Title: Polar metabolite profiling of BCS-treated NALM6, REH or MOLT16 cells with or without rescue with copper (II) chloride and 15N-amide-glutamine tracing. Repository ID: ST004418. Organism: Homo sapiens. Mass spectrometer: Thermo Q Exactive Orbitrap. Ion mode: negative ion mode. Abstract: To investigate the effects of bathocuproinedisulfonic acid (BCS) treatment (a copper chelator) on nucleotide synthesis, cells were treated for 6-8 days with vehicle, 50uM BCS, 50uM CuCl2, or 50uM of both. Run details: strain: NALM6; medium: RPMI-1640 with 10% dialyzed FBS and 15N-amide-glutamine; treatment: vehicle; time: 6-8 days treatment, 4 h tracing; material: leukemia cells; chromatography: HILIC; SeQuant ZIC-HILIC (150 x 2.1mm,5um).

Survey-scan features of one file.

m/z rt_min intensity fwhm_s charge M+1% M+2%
423.058 12.09 2.2e5 19 - - -
270.992 12.09 2.1e5 14 - - -
269.015 12.09 1.8e5 9 - - -
270.940 12.09 1.5e5 9 - - -
335.063 12.09 9.3e5 10 1 12 -
105.020 12.09 9.2e5 29 - - -
128.037 12.09 9.0e5 35 - - -
275.018 12.09 4.3e5 5 1 10 -
390.982 12.09 4.3e5 24 - - -
188.021 12.09 4.2e5 11 - - -
312.008 12.09 4.2e5 23 - - -
161.011 12.09 3.2e5 30 - - -
214.018 12.09 2.5e5 9 - - -
247.058 12.09 2.3e5 9 - - -
72.993 12.09 2.1e5 11 - - -
113.026 12.09 2.0e5 29 - - -
287.954 12.09 1.7e5 8 - - -
309.047 12.09 1.7e5 10 - - -
366.927 12.09 1.4e5 8 - - -
187.026 12.09 1.4e5 6 - - -
117.021 12.12 5.7e5 32 - - -
261.073 12.12 3.7e5 8 1 11 -
78.959 12.12 3.5e5 5 - - -
206.031 12.12 2.6e5 9 - - -
595.924 12.12 2.5e5 6 1 33 16
98.025 12.12 2.4e5 30 - - -
114.021 12.12 1.5e5 11 - - -
229.047 12.12 1.3e5 8 - - -
272.042 12.12 1.3e5 14 - - -
328.980 12.12 1.3e5 11 - - -
257.982 12.14 1.8e6 3 1 12 13
306.986 12.14 8.2e5 3 - - -
235.010 12.17 9.6e5 14 1 7 -
304.983 12.19 4.5e5 6 - - -
265.021 12.19 2.2e5 6 - - -
306.998 12.19 1.6e5 12 - - -
492.933 12.21 1.6e5 6 - - -
442.018 12.21 1.6e5 12 - - -
505.928 12.22 2.3e6 11 1 26 15
409.044 12.22 1.2e6 17 1 12 4
194.929 12.22 5.8e5 8 - - -
251.963 12.22 5.0e5 10 - - -
391.034 12.22 4.2e5 18 - - -
78.959 12.22 4.0e5 18 - - -
231.016 12.22 3.9e5 11 - - -
445.009 12.22 3.2e5 12 - - -
408.048 12.22 3.0e5 17 - - -
302.967 12.22 2.4e5 6 - - -
118.944 12.22 2.4e5 11 - - -
253.459 12.22 2.2e5 10 - - -
216.910 12.22 2.0e5 8 - - -
138.972 12.22 1.9e5 9 - - -
440.050 12.22 1.8e5 11 - - -
494.945 12.22 1.7e5 8 2 42 -
100.989 12.22 1.6e5 20 - - -
72.993 12.22 1.6e5 21 - - -
603.910 12.22 1.5e5 11 - - -
285.988 12.22 1.4e5 8 - - -
303.036 12.22 1.3e5 19 - - -
252.461 12.24 1.6e6 12 2 23 -
403.993 12.24 1.2e6 12 1 12 4
402.996 12.24 3.9e5 11 - - -
142.016 12.24 2.7e5 17 - - -
174.042 12.24 1.7e5 12 - - -
112.019 12.24 1.6e5 11 - - -
233.156 12.24 1.5e5 17 - - -
158.927 12.24 1.5e5 14 - - -
112.989 12.24 1.5e5 8 - - -
392.904 12.26 2.8e5 12 - - -
504.931 12.27 6.7e5 12 - - -
186.006 12.27 6.0e5 12 - - -
415.957 12.27 4.5e5 15 - - -
422.039 12.27 4.1e5 21 - - -
318.047 12.27 2.2e5 14 1 22 -
438.034 12.27 1.8e5 11 - - -
316.032 12.27 1.6e5 14 - - -
217.019 12.27 1.3e5 20 - - -
86.025 12.29 1.8e5 21 - - -
306.986 12.31 1.4e6 3 - - -
257.982 12.31 9.0e5 3 - - -
259.985 12.31 2.3e5 3 - - -
407.028 12.31 2.1e5 20 1 15 -
364.992 12.31 2.1e5 3 - - -
351.038 12.31 2.0e5 14 - - -
216.016 12.32 2.0e6 18 - - -
124.018 12.32 1.2e6 14 1 7 -
96.970 12.32 8.5e5 26 - - -
123.011 12.32 7.0e5 15 - - -
125.026 12.32 6.3e5 15 - - -
294.994 12.32 5.0e5 14 - - -
290.968 12.32 4.7e5 14 - - -
244.047 12.32 4.2e5 12 1 12 -
365.037 12.32 2.7e5 16 1 14 -
165.021 12.32 2.7e5 21 - - -
112.990 12.32 2.0e5 8 - - -
262.057 12.32 1.6e5 12 - - -
131.037 12.32 1.4e5 32 - - -
81.046 12.32 1.4e5 30 - - -
305.063 12.32 1.4e5 9 - - -
129.057 12.32 1.3e5 21 - - -
